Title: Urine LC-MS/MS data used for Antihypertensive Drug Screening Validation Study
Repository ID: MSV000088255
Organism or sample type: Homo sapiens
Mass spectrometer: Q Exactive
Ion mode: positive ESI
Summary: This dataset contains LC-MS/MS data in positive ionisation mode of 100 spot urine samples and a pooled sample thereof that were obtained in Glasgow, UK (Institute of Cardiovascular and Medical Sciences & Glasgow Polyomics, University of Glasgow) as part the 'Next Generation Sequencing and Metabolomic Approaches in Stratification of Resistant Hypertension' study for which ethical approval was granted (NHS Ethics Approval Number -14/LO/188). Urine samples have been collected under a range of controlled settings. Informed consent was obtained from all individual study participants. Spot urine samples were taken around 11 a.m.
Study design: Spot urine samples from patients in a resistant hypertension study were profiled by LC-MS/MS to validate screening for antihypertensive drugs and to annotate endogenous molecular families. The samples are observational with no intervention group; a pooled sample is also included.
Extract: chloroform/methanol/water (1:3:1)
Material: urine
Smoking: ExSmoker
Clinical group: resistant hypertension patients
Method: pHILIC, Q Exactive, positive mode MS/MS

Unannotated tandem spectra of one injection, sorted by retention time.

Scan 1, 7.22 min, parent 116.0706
54.9456 / 1
55.0180 / 41
55.0544 / 17
56.0498 / 3
57.0338 / 12
65.0223 / 1
70.0651 / 43
71.0493 / 27
72.0805 / 6
81.0336 / 2
98.0602 / 51
99.0437 / 6
116.0711 / 100

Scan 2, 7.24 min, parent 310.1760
56.0498 / 5
65.0387 / 2
83.0600 / 6
84.0445 / 76
85.0286 / 17
91.0544 / 48
101.0714 / 3
129.0652 / 14
130.0501 / 100
136.0754 / 14
147.0769 / 8
247.1078 / 5
248.0914 / 9
265.1203 / 15

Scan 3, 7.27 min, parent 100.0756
53.0027 / 1
54.0342 / 1
55.0544 / 9
56.0499 / 6
57.0337 / 2
58.0290 / 3
58.0651 / 1
67.0414 / 2
67.0544 / 3
68.0498 / 5
72.0445 / 2
80.0491 / 1
82.0653 / 10
83.0492 / 1
83.0730 / 13
83.0850 / 5
100.0754 / 100

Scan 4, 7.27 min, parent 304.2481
53.0024 / 7
55.0544 / 14
69.0701 / 72
85.0279 / 7
111.1165 / 100
130.0657 / 9
199.1685 / 13

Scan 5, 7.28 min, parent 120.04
65.0388 / 64
92.0497 / 100
110.0597 / 4
120.0440 / 71

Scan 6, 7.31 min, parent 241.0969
54.9301 / 1
59.9157 / 1
70.0649 / 2
81.9518 / 1
95.9577 / 2
117.0570 / 2
125.1077 / 7
126.0916 / 2
128.0619 / 14
129.0697 / 19
154.0649 / 8
156.0797 / 3
164.0715 / 7
167.0722 / 2
168.0803 / 2
171.1135 / 8
181.0756 / 3
182.0829 / 7
195.0921 / 9
196.0988 / 2
197.1077 / 25
206.9757 / 2
223.1065 / 2
241.0964 / 100

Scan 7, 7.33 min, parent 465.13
132.0810 / 3
138.0555 / 3
147.0549 / 9
161.0715 / 2
162.0786 / 3
224.0801 / 3
224.1183 / 4
227.0814 / 3
237.0887 / 10
240.0735 / 3
252.1121 / 11
265.0836 / 3
270.1239 / 4
280.1068 / 3
283.0960 / 18
298.1165 / 100
299.1248 / 5
313.1412 / 42
344.1069 / 21
406.3927 / 2
465.1266 / 4

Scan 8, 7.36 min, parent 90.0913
70.0652 / 12
72.0806 / 100
90.0914 / 45

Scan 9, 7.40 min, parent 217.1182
56.0499 / 10
70.0651 / 43
84.0445 / 100
84.0810 / 4
111.0920 / 8
112.0758 / 80
126.0554 / 3
129.1017 / 20
130.0502 / 38
157.0964 / 17
158.0814 / 15
171.1133 / 17
172.0601 / 4
175.1076 / 23
199.1066 / 8
217.1171 / 5

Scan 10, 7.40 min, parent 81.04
53.9978 / 40
54.0343 / 100

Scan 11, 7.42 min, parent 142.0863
56.0499 / 6
68.0498 / 82
82.0653 / 2
96.0810 / 64
114.0540 / 5
142.0866 / 100

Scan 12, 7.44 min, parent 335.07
50.0571 / 4
62.9241 / 4
76.8976 / 5
79.9087 / 5
152.0321 / 12
168.0680 / 22
183.8765 / 5
204.0087 / 6
206.0244 / 29
248.0352 / 7
257.0119 / 6
293.0605 / 7
335.0686 / 100

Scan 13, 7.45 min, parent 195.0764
65.0388 / 21
92.0497 / 36
120.0441 / 100
121.9667 / 4
123.0549 / 4
123.9651 / 2
142.0865 / 4
144.9831 / 2
169.0601 / 23
195.0769 / 4

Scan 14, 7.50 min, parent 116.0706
55.0180 / 38
55.0543 / 11
56.0498 / 2
57.0337 / 9
59.9905 / 2
61.9032 / 2
69.9849 / 2
70.0650 / 49
71.0492 / 13
72.0805 / 9
73.0839 / 3
75.0999 / 2
77.8960 / 2
84.0993 / 2
98.0602 / 47
116.0710 / 100

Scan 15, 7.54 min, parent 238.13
57.0338 / 4
64.9275 / 49
117.0547 / 19
173.8680 / 5
187.8831 / 2
191.8783 / 100
201.8752 / 2
214.8948 / 53

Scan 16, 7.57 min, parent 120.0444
52.0185 / 3
65.0388 / 69
92.0497 / 100
106.9753 / 4
120.0439 / 63

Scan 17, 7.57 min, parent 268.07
84.0444 / 2
88.0394 / 7
98.9839 / 31
116.0711 / 2
130.0657 / 4
133.0395 / 8
138.0247 / 6
148.0628 / 13
166.0201 / 18
181.0430 / 100
268.0717 / 7

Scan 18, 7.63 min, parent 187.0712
56.0498 / 2
62.9293 / 2
68.0494 / 10
81.0449 / 9
84.0444 / 8
95.0602 / 44
96.0685 / 45
97.0759 / 47
121.9655 / 4
123.0549 / 34
125.0707 / 42
129.9954 / 5
141.0656 / 100
142.0867 / 16
169.0602 / 51
187.0723 / 66

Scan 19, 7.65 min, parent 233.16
52.9314 / 3
52.9599 / 3
58.9003 / 3
64.9289 / 3
65.0566 / 4
80.8878 / 4
85.0286 / 100
86.0318 / 45
95.9551 / 4
174.0836 / 10
187.8831 / 8
223.7623 / 4

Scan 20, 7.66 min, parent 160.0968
55.0544 / 6
56.0499 / 6
68.0498 / 27
70.0650 / 14
83.0492 / 3
86.0598 / 7
96.0809 / 25
98.0961 / 3
100.0755 / 74
114.0910 / 6
142.0865 / 100
160.0966 / 18

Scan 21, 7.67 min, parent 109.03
62.9901 / 100
65.0060 / 64
109.0321 / 36

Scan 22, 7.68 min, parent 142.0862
56.0500 / 5
68.0498 / 82
96.0810 / 72
114.0554 / 4
142.0866 / 100

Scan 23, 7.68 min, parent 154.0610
68.0132 / 50
69.0445 / 8
95.0243 / 70
108.0443 / 1
110.0707 / 4
112.0502 / 53
126.0541 / 2
136.0501 / 40
136.0755 / 2
154.0614 / 100

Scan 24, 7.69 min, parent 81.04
53.0389 / 3
53.9978 / 41
54.0343 / 100
75.9176 / 2

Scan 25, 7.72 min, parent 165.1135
55.0543 / 8
59.0494 / 8
64.0332 / 4
66.0340 / 31
83.0493 / 6
83.0600 / 9
95.0601 / 4
95.9240 / 4
95.9302 / 4
101.0599 / 5
104.9448 / 4
107.0605 / 100
124.0409 / 5
124.0867 / 72
148.0868 / 59
165.1137 / 60

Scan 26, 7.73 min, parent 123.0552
54.0343 / 22
55.0179 / 3
68.0497 / 8
82.0286 / 2
95.0601 / 37
96.0443 / 7
123.0548 / 100

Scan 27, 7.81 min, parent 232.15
57.0337 / 3
60.0811 / 8
85.0280 / 100
173.0815 / 16
232.1535 / 37

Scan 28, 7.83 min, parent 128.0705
55.0543 / 5
57.0451 / 18
58.0651 / 6
72.0445 / 11
82.0653 / 100
86.0597 / 5
86.0968 / 6
100.0394 / 6
100.0755 / 19
110.0598 / 24
110.0959 / 5
111.0443 / 6
128.0712 / 53

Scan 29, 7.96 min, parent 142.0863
56.0498 / 4
68.0498 / 78
82.0645 / 2
96.0810 / 63
100.0755 / 8
114.0553 / 4
142.0865 / 100

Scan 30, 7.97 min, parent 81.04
53.9978 / 38
54.0343 / 100

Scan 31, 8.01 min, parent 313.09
56.0498 / 3
68.0497 / 2
84.0444 / 4
94.0650 / 4
96.0443 / 32
108.0441 / 5
109.0526 / 3
110.0344 / 7
111.0385 / 4
112.0216 / 8
121.0103 / 15
122.0601 / 3
130.0501 / 4
133.0523 / 9
138.0367 / 4
140.0161 / 100
142.0320 / 2
149.0056 / 20
153.0399 / 3
162.0219 / 3
166.0322 / 58
167.0169 / 3
180.0879 / 26
181.0925 / 33
182.0267 / 13
184.0422 / 3
194.0265 / 4
208.0414 / 77
225.0694 / 8
253.0640 / 5
254.0464 / 5
271.0735 / 17
295.0742 / 3

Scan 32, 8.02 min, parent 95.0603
53.9978 / 100
54.0343 / 67
68.0497 / 21
95.0601 / 86

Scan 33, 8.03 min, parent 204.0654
53.0389 / 1
56.0498 / 1
91.0535 / 2
91.9066 / 1
103.0536 / 7
105.0692 / 1
109.0764 / 3
114.1247 / 2
117.0570 / 10
130.0657 / 2
131.0496 / 11
131.0733 / 2
132.0810 / 2
144.0455 / 3
155.9060 / 1
157.9571 / 2
158.0606 / 34
159.0682 / 2
160.0755 / 16
186.0549 / 4
204.0667 / 100

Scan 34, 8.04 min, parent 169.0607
54.0342 / 6
56.0498 / 4
68.0497 / 5
81.0448 / 8
84.0445 / 7
95.0603 / 21
96.0443 / 2
96.0685 / 20
97.0758 / 36
123.0549 / 100
125.0706 / 42
141.0656 / 2
169.0602 / 32

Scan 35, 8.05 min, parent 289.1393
53.0389 / 5
73.0283 / 5
80.0491 / 6
82.0653 / 5
96.0443 / 3
108.0443 / 26
125.0706 / 100
184.8715 / 3
196.1718 / 4
257.1136 / 11

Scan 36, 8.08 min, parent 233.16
60.0810 / 4
62.0091 / 4
81.1091 / 4
82.9309 / 4
85.0287 / 100
86.0317 / 55
104.9467 / 5
117.1315 / 5
134.0596 / 6
170.0822 / 8
173.0815 / 5
174.0858 / 10
187.8831 / 6
233.1564 / 57

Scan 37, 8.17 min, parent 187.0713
54.0338 / 3
56.0498 / 2
62.9289 / 6
68.0491 / 5
70.0649 / 3
81.0449 / 10
83.0600 / 2
84.0445 / 9
86.0599 / 70
95.0604 / 46
96.0678 / 52
97.0760 / 48
114.0368 / 5
121.9655 / 3
123.0552 / 37
125.0709 / 48
141.0496 / 16
141.0659 / 100
146.0804 / 3
169.0604 / 51
187.0700 / 79

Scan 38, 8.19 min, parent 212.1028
58.0653 / 18
59.0494 / 2
67.0419 / 2
68.0499 / 14
72.0806 / 11
81.0447 / 6
83.0600 / 6
88.0753 / 2
90.0914 / 9
95.0602 / 38
96.0685 / 43
97.0757 / 6
107.0604 / 5
109.0764 / 100
123.0110 / 15
124.0868 / 18
126.1024 / 7
135.0544 / 2
136.0862 / 8
153.0647 / 15
166.0974 / 7
167.0558 / 2
168.0679 / 5
168.1127 / 11
170.0928 / 13
194.0931 / 3

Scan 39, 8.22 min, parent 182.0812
53.0389 / 2
80.0491 / 8
91.0544 / 2
108.0443 / 45
109.0526 / 9
118.0325 / 2
122.0601 / 7
126.0555 / 25
136.0755 / 100
139.1233 / 10
164.0714 / 72
182.0804 / 45

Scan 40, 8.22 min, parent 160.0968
55.0546 / 7
56.0499 / 7
58.0653 / 36
59.0496 / 7
59.0732 / 15
60.0811 / 43
100.0756 / 100
101.0598 / 3
142.0866 / 4
